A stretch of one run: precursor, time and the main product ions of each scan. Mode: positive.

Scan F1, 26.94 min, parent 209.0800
strong (>30%): 149.004 167.028 191.033

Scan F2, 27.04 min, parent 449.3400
strong (>30%): 149.024 150.027 289.046 307.053
medium (5-30%): 150.183 154.997 310.175 318.717 333.793 347.146 416.060 431.283

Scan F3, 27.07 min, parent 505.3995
strong (>30%): 253.045 445.428 447.115 487.480 497.158
medium (5-30%): 267.153 269.125 281.139 379.279 387.155 388.171 393.298 461.373 463.468 486.531 488.321 488.994 496.283

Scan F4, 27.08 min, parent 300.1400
strong (>30%): 133.113 212.144 215.022 240.034 245.066
medium (5-30%): 113.132 170.185 254.052

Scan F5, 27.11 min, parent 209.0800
strong (>30%): 149.045 167.008 191.020

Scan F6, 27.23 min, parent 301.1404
strong (>30%): 171.130 240.274 245.009 282.997
medium (5-30%): 106.086 189.112 191.158 238.214 241.074

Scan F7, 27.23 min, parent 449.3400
strong (>30%): 100.128 141.098 289.103 290.100 291.219 308.189 309.263 431.395
medium (5-30%): 148.994 292.982 307.313 347.381 389.214 391.151 392.354 393.163 413.327 432.314

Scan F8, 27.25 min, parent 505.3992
strong (>30%): 253.045 487.412 488.353 497.057
medium (5-30%): 269.089 270.952 281.113 283.123 321.155 387.270 389.159 420.105 445.318 446.261 447.164 448.090 463.314 486.798

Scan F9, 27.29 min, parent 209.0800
strong (>30%): 149.006 167.004 190.975

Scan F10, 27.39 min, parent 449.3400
strong (>30%): 134.018 149.022 150.027 150.915 232.985 251.819 289.047 293.005 293.765 307.060 414.658
medium (5-30%): 271.238 371.401 394.043

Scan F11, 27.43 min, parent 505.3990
strong (>30%): 252.988 487.332 497.025
medium (5-30%): 269.051 270.952 283.096 321.054 329.289 345.326 387.175 389.215 417.017 445.102 447.143 449.251 463.227 469.518 488.348

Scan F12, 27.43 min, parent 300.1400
strong (>30%): 69.913 138.094 215.012 239.855 243.124 271.191 282.188 283.253
medium (5-30%): 200.009

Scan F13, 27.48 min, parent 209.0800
strong (>30%): 148.991 167.001 191.005

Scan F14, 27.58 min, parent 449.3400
strong (>30%): 289.300 290.260 291.274 309.202 431.360
medium (5-30%): 149.063 288.313 292.053 301.143 308.283 310.009 367.208 381.469 389.123 390.460 391.454 393.111 432.180

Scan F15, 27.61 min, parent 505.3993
strong (>30%): 252.963 445.215 447.249 487.402 496.941
medium (5-30%): 192.995 267.037 268.959 281.201 333.160 389.180 403.361 417.167 431.293 449.290 463.404 469.328 488.328

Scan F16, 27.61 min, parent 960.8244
strong (>30%): 208.975 225.007 226.986 237.007 239.023 255.018 309.279 419.210 421.226 439.237 491.304 655.497 673.508 691.518
medium (5-30%): 251.022 473.294 489.288 674.511

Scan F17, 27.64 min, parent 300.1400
strong (>30%): 205.041 240.135 257.278
medium (5-30%): 83.915 104.062 243.261

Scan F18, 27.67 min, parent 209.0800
strong (>30%): 149.015 167.022 191.048

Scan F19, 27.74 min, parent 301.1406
strong (>30%): 245.160
medium (5-30%): 98.906 171.119 189.147 223.109 241.203 269.177

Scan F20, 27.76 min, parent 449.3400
strong (>30%): 290.167 291.262 308.328 309.189 393.246 431.416
medium (5-30%): 99.063 149.088 288.254 289.187 293.104 305.316 331.018 389.292 391.279 394.167 430.522 432.427

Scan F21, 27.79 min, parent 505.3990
strong (>30%): 253.019 447.162 487.445 496.766 505.403
medium (5-30%): 175.164 267.043 269.134 321.159 387.325 417.241 427.361 431.382 445.209 446.201 476.122 486.660 488.325

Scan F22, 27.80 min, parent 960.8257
strong (>30%): 208.975 225.007 226.986 237.007 239.022 255.017 419.210 421.226 439.237 491.305 655.497 673.508 691.518
medium (5-30%): 251.022 253.038 309.279 489.288 674.511

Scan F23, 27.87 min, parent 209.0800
strong (>30%): 148.993 167.001 190.954

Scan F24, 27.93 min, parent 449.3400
strong (>30%): 141.152 142.137 290.185 291.208 309.237 431.432
medium (5-30%): 99.132 143.167 150.176 289.068 292.987 308.244 349.422 389.329 391.123 393.171 430.800 432.324

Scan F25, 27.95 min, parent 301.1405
strong (>30%): 245.143
medium (5-30%): 115.133 156.180 171.043 178.987 189.074 195.198 215.275 240.270 259.177 273.116

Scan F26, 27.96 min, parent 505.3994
strong (>30%): 253.054 445.327 447.189 487.435 488.322 496.944
medium (5-30%): 268.997 320.909 389.034 393.065 405.285 420.250 421.335 446.387 447.993 462.863 486.548 489.312

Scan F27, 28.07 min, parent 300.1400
strong (>30%): 185.016 264.127 271.222 283.190
medium (5-30%): 151.153

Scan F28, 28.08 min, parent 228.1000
strong (>30%): 169.997 187.010 210.208 211.089
medium (5-30%): 124.163 155.138 168.111 182.232 184.004 186.109 193.077 226.079
weak (<5%): 99.134 107.088 113.141 138.092 205.047 212.812

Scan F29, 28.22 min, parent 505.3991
strong (>30%): 252.963 445.269 447.300 487.444 497.136
medium (5-30%): 269.078 271.023 321.044 365.395 386.890 387.752 391.362 409.762 411.428 421.032 486.664 488.310 488.943

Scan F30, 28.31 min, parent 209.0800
strong (>30%): 149.016 167.002 190.975

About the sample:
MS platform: LTQ Velos ETD
Study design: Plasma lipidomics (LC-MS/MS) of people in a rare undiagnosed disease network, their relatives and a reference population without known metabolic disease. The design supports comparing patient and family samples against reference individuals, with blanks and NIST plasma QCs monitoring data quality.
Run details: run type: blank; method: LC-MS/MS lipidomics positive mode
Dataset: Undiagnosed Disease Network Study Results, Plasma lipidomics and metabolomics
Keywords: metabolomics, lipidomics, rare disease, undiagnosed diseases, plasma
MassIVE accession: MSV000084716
